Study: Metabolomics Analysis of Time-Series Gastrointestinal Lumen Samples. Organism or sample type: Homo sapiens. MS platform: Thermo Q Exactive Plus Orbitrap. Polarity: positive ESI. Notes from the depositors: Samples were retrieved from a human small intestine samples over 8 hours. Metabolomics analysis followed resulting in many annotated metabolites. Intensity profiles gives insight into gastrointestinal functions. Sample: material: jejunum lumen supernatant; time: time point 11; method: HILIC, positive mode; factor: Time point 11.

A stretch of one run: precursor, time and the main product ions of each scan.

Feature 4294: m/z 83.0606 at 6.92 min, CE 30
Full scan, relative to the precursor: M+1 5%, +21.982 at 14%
83.0606 (100) 56.0499 (2)

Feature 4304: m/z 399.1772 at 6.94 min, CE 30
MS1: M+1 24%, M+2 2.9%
162.0554 (100) 70.0654 (3)

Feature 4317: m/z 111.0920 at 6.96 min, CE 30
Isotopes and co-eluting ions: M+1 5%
111.0920 (100) 70.0654 (23)

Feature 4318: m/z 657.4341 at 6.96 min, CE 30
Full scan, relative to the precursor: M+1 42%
414.3012 (100) 432.3118 (32) 339.2690 (13) 76.0395 (7) 321.2580 (6) 201.1646 (6) 450.3237 (5) 158.0814 (4) 215.1804 (4) 657.4346 (4) 175.1481 (4) 189.1643 (3) 161.1328 (2) 149.1326 (2)

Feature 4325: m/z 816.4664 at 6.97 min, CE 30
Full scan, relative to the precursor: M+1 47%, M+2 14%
188.0710 (100) 205.0977 (63) 414.3011 (14) 146.0603 (12) 432.3119 (4) 159.0920 (2)

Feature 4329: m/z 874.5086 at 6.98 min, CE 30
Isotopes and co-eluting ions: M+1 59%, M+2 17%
263.1398 (100) 116.0709 (48) 120.0811 (27) 70.0653 (4)

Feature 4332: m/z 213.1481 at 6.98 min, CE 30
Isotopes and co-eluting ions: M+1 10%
195.1151 (100) 196.1213 (45) 151.0919 (39) 194.1089 (27) 152.0981 (17) 150.0856 (10) 151.1247 (7) 166.1360 (4) 167.1422 (4) 213.1482 (4) 141.0007 (2) 152.1307 (2)

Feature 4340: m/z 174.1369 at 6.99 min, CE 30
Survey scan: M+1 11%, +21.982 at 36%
128.1312 (100) 127.1251 (16) 174.1371 (10) 137.0871 (3)

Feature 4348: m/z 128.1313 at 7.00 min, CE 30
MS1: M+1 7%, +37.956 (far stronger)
128.1313 (100) 108.0859 (8) 109.0923 (7) 100.1142 (2) 99.1077 (1) 110.0982 (1) 97.0923 (1) 98.1012 (1) 96.0858 (1)

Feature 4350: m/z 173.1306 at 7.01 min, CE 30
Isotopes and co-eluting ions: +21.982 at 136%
127.1250 (100) 126.1188 (15) 173.1305 (10) 136.0810 (2)

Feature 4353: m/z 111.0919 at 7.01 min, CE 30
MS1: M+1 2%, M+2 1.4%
111.0919 (100) 70.0653 (21)

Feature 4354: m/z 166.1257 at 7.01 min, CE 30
120.0811 (100) 131.0495 (3)

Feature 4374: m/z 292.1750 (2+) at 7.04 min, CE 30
85.0286 (100) 222.6596 (31) 60.0811 (26) 95.0858 (24) 93.0701 (20) 81.0701 (19) 91.0545 (16) 88.0395 (16) 79.0543 (15) 168.6120 (13) 418.2967 (12) 181.6201 (12) 133.1014 (12) 119.0858 (12) 107.0859 (12) 201.6364 (11) 67.0546 (11) 105.0702 (10) 121.1013 (10) 144.1022 (10) 272.1864 (10) 162.1131 (9) 131.0857 (9) 155.6047 (9) 350.2326 (8) 284.1861 (8) 55.0547 (8) 324.2190 (8)

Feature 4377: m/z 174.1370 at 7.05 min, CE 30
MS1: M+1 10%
128.1313 (100) 127.1251 (16) 174.1376 (9) 137.0871 (3)

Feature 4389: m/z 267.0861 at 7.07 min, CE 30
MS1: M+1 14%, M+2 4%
267.0865 (100) 114.8935 (18) 107.0496 (18) 202.1626 (16) 180.8222 (10)

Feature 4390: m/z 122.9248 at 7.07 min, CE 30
103.5912 (100) 59.6660 (98) 52.1870 (91) 65.4232 (89) 88.3729 (88) 50.1164 (81)

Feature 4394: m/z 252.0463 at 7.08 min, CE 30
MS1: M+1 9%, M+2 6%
198.9728 (100) 198.9909 (57) 66.9708 (48)

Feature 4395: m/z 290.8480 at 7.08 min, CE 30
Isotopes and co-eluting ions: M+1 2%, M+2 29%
122.9248 (100) 206.8865 (9)

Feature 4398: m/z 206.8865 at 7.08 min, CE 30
122.9248 (100)

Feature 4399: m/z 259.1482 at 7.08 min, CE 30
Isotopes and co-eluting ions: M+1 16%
184.7901 (100) 235.0285 (95) 167.0166 (89) 81.0476 (88)

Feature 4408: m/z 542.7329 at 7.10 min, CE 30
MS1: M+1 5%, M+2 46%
122.9248 (100) 206.8865 (81) 290.8480 (32)

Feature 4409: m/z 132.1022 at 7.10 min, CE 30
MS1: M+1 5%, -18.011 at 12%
86.0966 (100) 132.1023 (3)

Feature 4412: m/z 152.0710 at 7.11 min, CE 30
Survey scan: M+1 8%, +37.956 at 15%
152.0710 (100) 108.0811 (1)

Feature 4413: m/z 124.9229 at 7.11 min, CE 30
53.0526 (100) 95.7427 (96)

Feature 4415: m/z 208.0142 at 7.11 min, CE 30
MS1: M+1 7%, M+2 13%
208.0144 (100) 149.0599 (2) 122.9248 (2) 132.8292 (1) 82.0478 (1) 91.9315 (1)

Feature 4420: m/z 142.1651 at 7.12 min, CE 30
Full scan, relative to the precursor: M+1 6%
142.1654 (100) 96.0528 (55) 86.0964 (34) 99.0504 (14)

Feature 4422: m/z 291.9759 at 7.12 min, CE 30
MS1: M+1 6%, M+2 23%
208.0143 (100) 122.9247 (8) 197.1969 (3)

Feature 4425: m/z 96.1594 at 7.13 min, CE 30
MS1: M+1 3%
81.0577 (100) 53.0025 (27) 50.0456 (24)

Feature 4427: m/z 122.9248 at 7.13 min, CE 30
77.1096 (100) 114.8955 (82)

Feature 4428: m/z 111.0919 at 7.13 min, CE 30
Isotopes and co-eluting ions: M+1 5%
111.0919 (100) 70.0653 (22)

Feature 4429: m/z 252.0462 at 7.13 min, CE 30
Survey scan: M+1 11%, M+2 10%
124.0189 (100) 179.9016 (86)

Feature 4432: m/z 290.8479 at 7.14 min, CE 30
122.9248 (100) 206.8867 (9)

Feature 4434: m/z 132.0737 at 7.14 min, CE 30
86.0966 (100)

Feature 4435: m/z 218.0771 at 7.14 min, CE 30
218.0776 (100) 144.9986 (5) 95.0497 (5) 144.0006 (4) 123.0840 (4) 84.0810 (4) 115.1194 (4)

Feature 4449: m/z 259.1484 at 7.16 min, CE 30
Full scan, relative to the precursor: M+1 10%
237.7398 (100) 253.2004 (90) 142.0972 (89) 54.8750 (88) 118.3444 (87) 120.7667 (84) 72.7900 (83) 158.3785 (81) 62.5624 (76)

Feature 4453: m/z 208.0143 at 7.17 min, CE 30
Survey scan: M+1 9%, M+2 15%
208.0140 (100) 149.0603 (18) 202.0925 (9) 129.1616 (6) 178.9853 (5)

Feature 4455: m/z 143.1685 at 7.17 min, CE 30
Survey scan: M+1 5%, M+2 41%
97.1625 (100) 100.1122 (56) 96.1592 (14) 72.0808 (13) 65.8730 (9) 95.0493 (9) 75.8470 (9) 113.6938 (8) 54.5166 (8)

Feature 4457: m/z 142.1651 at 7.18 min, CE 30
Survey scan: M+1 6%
96.1595 (100)

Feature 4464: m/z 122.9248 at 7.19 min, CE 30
73.5089 (100)

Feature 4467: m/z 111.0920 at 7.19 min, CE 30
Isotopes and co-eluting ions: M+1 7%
111.0920 (100) 70.0654 (22)

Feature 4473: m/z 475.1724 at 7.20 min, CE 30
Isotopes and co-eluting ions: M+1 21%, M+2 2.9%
299.1398 (100) 475.1737 (7) 271.1450 (6)

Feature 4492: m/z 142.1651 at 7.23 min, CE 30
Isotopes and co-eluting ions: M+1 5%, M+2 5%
86.0967 (100) 96.0527 (96) 99.9456 (39)

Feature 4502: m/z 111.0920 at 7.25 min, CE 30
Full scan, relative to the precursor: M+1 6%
111.0919 (100) 70.0653 (22)

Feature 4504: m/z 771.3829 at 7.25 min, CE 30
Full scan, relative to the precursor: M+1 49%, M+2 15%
595.3502 (100) 470.2660 (99) 345.1816 (66) 771.3824 (47) 166.0865 (6) 344.1733 (5) 180.1021 (4) 126.0911 (2)

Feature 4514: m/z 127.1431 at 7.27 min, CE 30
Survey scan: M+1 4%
127.1430 (100) 68.1297 (18) 66.1156 (7)

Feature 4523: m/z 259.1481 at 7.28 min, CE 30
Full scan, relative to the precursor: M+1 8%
114.0918 (100) 116.8927 (15)

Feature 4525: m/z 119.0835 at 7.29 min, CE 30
60.0766 (100) 59.0732 (65) 59.0688 (63) 58.0655 (45)

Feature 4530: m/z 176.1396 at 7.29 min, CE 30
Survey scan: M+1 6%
118.0865 (100)

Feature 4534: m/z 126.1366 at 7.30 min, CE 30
126.1368 (100) 67.1234 (17) 68.1296 (9) 65.1093 (6) 66.1156 (4)

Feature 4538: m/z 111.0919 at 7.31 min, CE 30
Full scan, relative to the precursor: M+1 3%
111.0919 (100) 70.0653 (22)

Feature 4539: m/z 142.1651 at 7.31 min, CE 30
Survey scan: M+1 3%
142.1650 (100) 86.0966 (61) 96.0529 (26) 138.9139 (15)
